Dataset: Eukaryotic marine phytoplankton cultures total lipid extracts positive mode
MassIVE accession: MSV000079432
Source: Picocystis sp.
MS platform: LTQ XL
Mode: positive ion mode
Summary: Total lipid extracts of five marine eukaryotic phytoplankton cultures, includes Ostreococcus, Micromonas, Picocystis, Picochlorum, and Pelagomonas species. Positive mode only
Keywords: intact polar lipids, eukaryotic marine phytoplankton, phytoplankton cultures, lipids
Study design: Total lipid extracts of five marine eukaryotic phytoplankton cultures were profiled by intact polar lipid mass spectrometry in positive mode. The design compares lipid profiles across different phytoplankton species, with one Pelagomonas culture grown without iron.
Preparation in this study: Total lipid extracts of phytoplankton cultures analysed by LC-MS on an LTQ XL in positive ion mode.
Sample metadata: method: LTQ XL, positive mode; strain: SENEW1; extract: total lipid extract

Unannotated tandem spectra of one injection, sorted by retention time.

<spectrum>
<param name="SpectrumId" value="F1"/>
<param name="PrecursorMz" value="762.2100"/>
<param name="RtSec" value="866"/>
<mz>583.4802 335.2079 565.4542 727.3432 491.4460 337.2215 582.8630 473.4367 305.2146 509.4963</mz>
<intensity>100 66 21 13 12 11 7 6 4 3</intensity>
</spectrum>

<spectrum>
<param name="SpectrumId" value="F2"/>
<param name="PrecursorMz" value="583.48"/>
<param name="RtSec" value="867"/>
<mz>565.3118 491.3254 509.4344 335.2506 337.2469 473.4687 229.1972 231.0526 351.2329 211.0637</mz>
<intensity>100 82 25 20 17 14 7 7 7 6</intensity>
</spectrum>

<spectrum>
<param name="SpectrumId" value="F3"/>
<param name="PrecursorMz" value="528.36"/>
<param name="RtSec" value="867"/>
<mz>513.2805 371.2009 472.2710 498.2653 514.3340 372.2010 512.3974 473.3535 499.3548 356.2259</mz>
<intensity>100 98 42 39 37 26 25 15 14 13</intensity>
</spectrum>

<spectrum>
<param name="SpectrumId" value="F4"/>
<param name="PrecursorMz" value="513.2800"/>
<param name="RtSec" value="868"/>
<mz>498.2542 499.3627 497.1598 329.1918 343.2620 355.2267 457.2657 341.3093 482.2009 356.2401</mz>
<intensity>100 27 27 9 9 8 6 5 4 3</intensity>
</spectrum>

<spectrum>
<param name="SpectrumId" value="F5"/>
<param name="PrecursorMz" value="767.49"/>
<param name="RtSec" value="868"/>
<mz>489.2172 519.2607 490.2205 520.2468 587.4197</mz>
<intensity>100 57 21 14 5</intensity>
</spectrum>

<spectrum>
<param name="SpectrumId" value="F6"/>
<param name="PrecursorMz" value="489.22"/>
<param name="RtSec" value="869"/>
<mz>243.0353 240.9961 184.9288 327.1465 203.0223 344.8273 278.2126 394.0808 341.0110</mz>
<intensity>100 37 30 15 15 12 6 4 4</intensity>
</spectrum>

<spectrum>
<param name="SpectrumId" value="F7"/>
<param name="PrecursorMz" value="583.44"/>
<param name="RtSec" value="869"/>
<mz>565.3946 491.2883 566.3180 335.2108 509.3743 492.3569 473.3361 337.2349 231.1624 564.7644</mz>
<intensity>100 59 28 22 17 15 15 13 11 11</intensity>
</spectrum>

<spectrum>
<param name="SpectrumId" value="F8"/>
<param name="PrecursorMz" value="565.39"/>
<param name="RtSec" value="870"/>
<mz>491.3145 473.4714 509.3824 547.3019 492.3984 474.4808 510.3862 529.3717 337.2932 239.1430</mz>
<intensity>100 54 45 26 24 10 9 8 7 7</intensity>
</spectrum>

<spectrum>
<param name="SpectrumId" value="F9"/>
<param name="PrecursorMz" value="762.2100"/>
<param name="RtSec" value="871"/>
<mz>583.3893 335.2794 565.3430 491.4000 727.3989 337.2831 473.3904 305.1509 509.3287 745.4099</mz>
<intensity>100 58 19 13 11 10 4 4 3 3</intensity>
</spectrum>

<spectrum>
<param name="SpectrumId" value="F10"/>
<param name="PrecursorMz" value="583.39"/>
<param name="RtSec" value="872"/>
<mz>565.3741 491.4311 473.4374 509.3887 335.2930 231.1418 337.3998 529.4302 395.4214 279.2166</mz>
<intensity>100 70 31 23 22 13 9 6 6 6</intensity>
</spectrum>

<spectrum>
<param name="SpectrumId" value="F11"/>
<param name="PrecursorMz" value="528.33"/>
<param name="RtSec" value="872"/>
<mz>513.3089 371.2188 498.2936 472.2869 514.3846 372.2639 512.2256 528.3348 473.2374 499.3102</mz>
<intensity>100 93 39 38 36 27 21 20 15 14</intensity>
</spectrum>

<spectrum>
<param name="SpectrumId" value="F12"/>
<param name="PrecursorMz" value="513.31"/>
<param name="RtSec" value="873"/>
<mz>498.2732 499.3692 497.3006 343.2344 329.1690 355.2256 457.2646 341.1959 482.3048 496.4777</mz>
<intensity>100 33 24 11 9 8 6 5 5 5</intensity>
</spectrum>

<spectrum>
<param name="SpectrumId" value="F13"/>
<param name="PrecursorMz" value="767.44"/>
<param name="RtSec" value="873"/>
<mz>489.1953 519.2733 490.1996 520.3342 587.5556 668.5538</mz>
<intensity>100 62 22 14 5 3</intensity>
</spectrum>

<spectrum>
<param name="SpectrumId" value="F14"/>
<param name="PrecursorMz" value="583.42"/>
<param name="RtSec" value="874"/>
<mz>565.3107 491.4019 566.4455 473.3376 509.2682 335.3184 492.3577 337.3409 231.1749 229.1345</mz>
<intensity>100 49 26 24 24 17 15 9 8 5</intensity>
</spectrum>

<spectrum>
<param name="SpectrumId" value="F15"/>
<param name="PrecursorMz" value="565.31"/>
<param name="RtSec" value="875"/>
<mz>491.4429 473.3585 509.4400 547.3145 492.4771 335.3156 474.3757 211.0403 510.3933 469.4042</mz>
<intensity>100 45 36 22 13 9 9 6 6 5</intensity>
</spectrum>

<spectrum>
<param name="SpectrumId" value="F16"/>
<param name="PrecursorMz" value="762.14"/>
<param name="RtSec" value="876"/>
<mz>583.3826 335.2251 565.4772 727.2618 337.3236 491.3522 305.1790 473.4099 745.1979 639.7314</mz>
<intensity>100 67 23 12 12 10 6 5 4 4</intensity>
</spectrum>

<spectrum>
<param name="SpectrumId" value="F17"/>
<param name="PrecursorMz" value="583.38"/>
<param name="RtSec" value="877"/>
<mz>565.3907 491.3568 473.3955 509.3062 335.1815 337.2724 547.3777 231.2247 499.3885 353.2560</mz>
<intensity>100 69 20 17 11 9 9 8 8 7</intensity>
</spectrum>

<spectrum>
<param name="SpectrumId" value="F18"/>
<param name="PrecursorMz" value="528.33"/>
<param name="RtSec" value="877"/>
<mz>513.3298 371.2454 498.2897 472.2072 514.3710 512.4597 372.2421 473.2626 499.2989 356.3042</mz>
<intensity>100 98 40 38 36 25 23 16 15 13</intensity>
</spectrum>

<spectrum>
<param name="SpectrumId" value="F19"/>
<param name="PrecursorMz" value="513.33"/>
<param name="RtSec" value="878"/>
<mz>498.2868 499.2647 497.3899 329.2419 343.1933 355.1704 341.2987 316.2212 330.1681 315.2604</mz>
<intensity>100 36 33 11 10 9 6 5 5 5</intensity>
</spectrum>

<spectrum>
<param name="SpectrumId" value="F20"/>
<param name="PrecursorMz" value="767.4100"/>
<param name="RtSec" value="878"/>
<mz>489.2214 519.2626 490.2837 520.3251 587.5495 668.5737</mz>
<intensity>100 60 22 13 5 2</intensity>
</spectrum>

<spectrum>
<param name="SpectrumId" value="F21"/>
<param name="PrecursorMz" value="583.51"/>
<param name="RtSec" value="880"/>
<mz>565.4283 491.3703 566.4700 335.3640 473.3625 509.3057 492.3410 564.8148 337.3766 231.2121</mz>
<intensity>100 51 26 23 21 17 15 12 10 9</intensity>
</spectrum>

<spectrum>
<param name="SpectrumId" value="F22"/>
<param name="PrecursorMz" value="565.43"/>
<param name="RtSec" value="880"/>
<mz>491.3568 473.2820 509.3421 335.1945 547.3188 474.4840 524.1224 492.3979 510.3497 455.3856</mz>
<intensity>100 49 34 20 18 16 13 12 10 9</intensity>
</spectrum>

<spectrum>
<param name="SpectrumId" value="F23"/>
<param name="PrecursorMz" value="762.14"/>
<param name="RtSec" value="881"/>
<mz>583.4129 335.2314 565.3895 727.3603 337.2875 491.4343 305.2659 473.3682 231.1990 639.7934</mz>
<intensity>100 68 22 14 10 9 5 4 3 3</intensity>
</spectrum>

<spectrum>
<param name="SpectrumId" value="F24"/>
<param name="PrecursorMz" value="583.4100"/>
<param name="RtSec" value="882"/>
<mz>565.3824 491.3379 509.4181 335.3243 473.3776 337.2356 307.2451 231.1549 353.3283 391.3134</mz>
<intensity>100 85 31 29 23 10 9 9 8 8</intensity>
</spectrum>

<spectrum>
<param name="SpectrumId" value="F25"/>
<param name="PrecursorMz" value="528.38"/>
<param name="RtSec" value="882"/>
<mz>513.3012 371.2172 498.2944 514.3031 472.2994 372.3143 512.2062 499.2866 198.0370 356.1836</mz>
<intensity>100 85 40 37 32 21 17 16 14 14</intensity>
</spectrum>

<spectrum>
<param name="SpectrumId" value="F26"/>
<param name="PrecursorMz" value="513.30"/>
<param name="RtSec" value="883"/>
<mz>498.2998 499.4009 497.3365 329.2841 343.2648 482.2633 457.3662 355.2278 315.2859 496.2663</mz>
<intensity>100 36 26 11 10 5 5 4 4 4</intensity>
</spectrum>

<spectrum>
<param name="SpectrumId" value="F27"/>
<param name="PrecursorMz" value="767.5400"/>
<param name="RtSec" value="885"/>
<mz>489.1994 519.2759 490.2136 520.2386 587.3593 588.3739</mz>
<intensity>100 62 22 15 9 3</intensity>
</spectrum>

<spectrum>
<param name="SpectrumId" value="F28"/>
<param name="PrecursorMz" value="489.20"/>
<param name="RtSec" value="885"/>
<mz>243.0645 184.9106 244.0122 327.2370 168.9728 328.3139 241.1929 259.1478 459.1773 385.3662</mz>
<intensity>100 44 24 23 17 16 14 14 13 12</intensity>
</spectrum>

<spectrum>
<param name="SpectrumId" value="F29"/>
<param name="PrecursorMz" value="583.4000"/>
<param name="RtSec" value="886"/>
<mz>565.3884 491.3591 566.4261 335.2142 509.3078 473.4962 492.4860 231.2191 337.3868 564.3642</mz>
<intensity>100 51 24 18 18 15 13 10 9 8</intensity>
</spectrum>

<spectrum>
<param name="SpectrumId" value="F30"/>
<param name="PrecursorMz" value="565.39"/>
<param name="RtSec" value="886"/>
<mz>491.3123 473.3926 509.3967 547.3924 492.2571 403.3143 474.3294 490.2685 510.4526 417.2940</mz>
<intensity>100 63 40 37 24 16 12 10 10 9</intensity>
</spectrum>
